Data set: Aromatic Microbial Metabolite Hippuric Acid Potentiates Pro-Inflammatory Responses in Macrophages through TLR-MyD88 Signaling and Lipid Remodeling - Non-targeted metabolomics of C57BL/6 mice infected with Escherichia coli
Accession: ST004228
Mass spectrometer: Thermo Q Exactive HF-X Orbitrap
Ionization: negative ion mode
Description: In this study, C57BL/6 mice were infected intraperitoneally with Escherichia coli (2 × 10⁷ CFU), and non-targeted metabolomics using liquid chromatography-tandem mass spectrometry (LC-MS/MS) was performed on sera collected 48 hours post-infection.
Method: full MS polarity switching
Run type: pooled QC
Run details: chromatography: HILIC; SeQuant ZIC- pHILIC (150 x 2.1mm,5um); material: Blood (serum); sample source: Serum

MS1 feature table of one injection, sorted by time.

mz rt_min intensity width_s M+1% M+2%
89.0345 3.77 1.5e6 7 - -
196.0284 3.77 8.3e5 13 - -
263.0231 3.77 6.4e5 9 - -
248.0800 3.77 5.7e5 9 - -
243.1350 3.77 3.6e5 17 - -
169.0869 3.79 3.0e5 33 - -
192.9980 3.79 2.6e5 7 - -
147.0662 3.80 7.0e5 22 - -
135.0450 3.80 6.3e5 11 - -
213.9982 3.80 2.9e5 9 - -
463.2833 3.80 2.8e5 58 - -
202.0609 3.82 3.0e5 10 - -
134.0372 3.82 2.5e5 8 - -
254.2207 3.82 2.4e5 31 - -
279.0682 3.84 9.9e5 7 - -
178.0509 3.84 3.1e5 10 - -
130.0508 3.86 1.4e6 19 - -
151.0512 3.86 2.6e5 15 - -
278.0718 3.86 2.5e5 8 - -
197.0316 3.88 3.6e6 6 7 -
421.1969 3.88 9.0e5 19 46 -
217.0525 3.88 7.9e5 19 - -
137.0355 3.88 2.4e5 10 - -
843.4020 3.88 2.3e5 13 - -
258.9211 3.90 2.4e5 17 - -
73.0295 3.92 2.8e6 4 - -
255.0887 3.92 3.5e5 9 - -
213.1860 3.92 2.7e5 111 - -
167.0349 3.94 6.0e5 12 - -
112.9855 3.95 2.9e6 10 - -
89.0311 3.95 2.0e6 10 - -
239.0439 3.95 7.4e5 15 - -
199.0377 3.95 4.9e5 15 - -
380.2571 3.95 3.5e5 22 - -
119.0349 3.97 3.7e6 13 - -
101.0607 3.97 3.2e6 3 - -
89.0322 3.97 1.2e6 4 - -
134.0471 3.97 6.0e5 17 - -
173.0931 3.97 2.3e5 16 - -
157.1233 3.99 2.9e6 37 - -
